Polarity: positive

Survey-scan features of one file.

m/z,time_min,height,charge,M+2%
158.969,0.08,7.5e1,-,-
114.076,0.09,1.4e1,-,-
171.161,0.09,4.1e0,-,-
130.971,0.10,4.4e1,-,-
111.029,0.10,1.0e1,-,-
153.946,0.11,3.0e0,-,-
117.937,0.12,2.2e1,-,-
118.953,0.13,1.2e1,-,-
140.970,0.13,3.9e0,-,-
115.970,0.14,1.0e1,-,-
113.967,0.14,5.7e1,-,-
186.960,0.15,2.4e1,-,-
149.051,0.15,7.1e0,-,-
107.946,0.15,7.1e0,-,-
140.998,0.15,5.2e0,-,-
117.940,0.16,2.2e1,-,-
184.979,0.17,7.8e0,-,-
128.037,0.17,3.0e0,-,-
149.960,0.18,8.1e0,-,-
111.974,0.18,6.1e0,-,-
101.039,0.19,6.1e0,-,-
118.079,0.19,2.0e0,-,-
158.965,0.19,7.6e1,-,-
131.929,0.19,5.1e0,-,-
130.971,0.20,4.3e1,-,-
151.968,0.21,4.1e0,-,-
129.950,0.21,2.0e0,-,-
107.949,0.23,1.2e1,-,-
114.968,0.23,9.7e0,-,-
135.956,0.24,1.1e1,-,-
137.988,0.24,2.0e0,-,-
125.975,0.26,4.1e0,-,-
148.980,0.26,2.0e0,-,-
111.031,0.28,1.0e1,-,-
371.357,0.28,3.0e0,-,-
137.988,0.28,2.0e0,-,-
163.931,0.29,7.1e0,-,-
100.930,0.30,7.1e0,-,-
114.077,0.32,1.1e1,-,-
147.063,0.32,7.1e0,-,-
152.952,0.33,4.1e0,-,-
129.954,0.33,4.1e0,-,-
149.040,0.34,1.3e1,-,-
149.962,0.34,9.1e0,-,-
117.936,0.35,2.8e1,-,-
147.942,0.35,4.1e0,-,-
128.956,0.37,4.1e1,-,-
114.969,0.37,1.4e1,-,-
147.068,0.39,3.0e0,-,-
111.034,0.41,9.1e0,-,-
141.964,0.41,1.2e2,-,-
143.961,0.42,1.8e1,-,-
453.793,0.43,5.1e0,-,-
272.896,0.43,2.0e0,-,-
135.952,0.44,1.4e1,-,-
149.951,0.45,1.0e1,-,-
109.970,0.48,2.0e0,-,-
186.964,0.50,2.1e1,-,-
100.499,0.50,3.0e0,-,-
128.953,0.51,3.8e1,-,-
145.939,0.51,2.8e1,-,-
140.967,0.53,5.1e0,-,-
106.990,0.53,3.0e0,-,-
203.053,0.53,3.0e0,-,-
156.980,0.55,5.1e0,-,-
149.060,0.56,1.0e1,-,-
153.958,0.57,4.1e0,-,-
128.958,0.58,4.4e1,-,-
130.967,0.58,3.8e1,-,-
154.975,0.58,1.0e1,-,-
221.050,0.58,3.0e0,-,-
117.937,0.59,2.0e1,-,-
158.968,0.62,7.4e1,-,-
128.953,0.65,3.8e1,-,-
186.963,0.65,2.1e1,-,-
146.169,0.67,5.0e1,-,-
556.870,0.70,9.7e1,-,-
870.845,0.70,6.7e1,-,-
675.825,0.70,5.0e1,-,-
527.890,0.71,1.1e2,-,-
525.914,0.71,1.0e2,-,-
703.798,0.71,8.8e1,1,-
496.917,0.71,8.0e1,-,-
450.904,0.71,7.8e1,-,-
869.844,0.71,7.4e1,-,-
483.863,0.71,7.2e1,-,-
446.839,0.71,6.7e1,-,-
242.005,0.71,6.2e1,-,-
110.266,0.71,5.5e1,-,-
868.853,0.71,5.2e1,-,-
105.006,0.71,4.6e1,-,-
698.884,0.71,3.5e1,-,-
267.939,0.71,2.1e1,-,-
105.964,0.71,1.5e1,-,-
411.931,0.72,9.4e1,-,-
296.947,0.72,8.9e1,-,-
327.908,0.72,7.5e1,-,-
123.045,0.72,5.3e1,-,-
758.805,0.72,3.9e1,-,-
512.812,0.72,3.2e1,-,-
